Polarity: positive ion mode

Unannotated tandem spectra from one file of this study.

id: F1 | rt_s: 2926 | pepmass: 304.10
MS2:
200.100: 81
304.100: 1000
$$$$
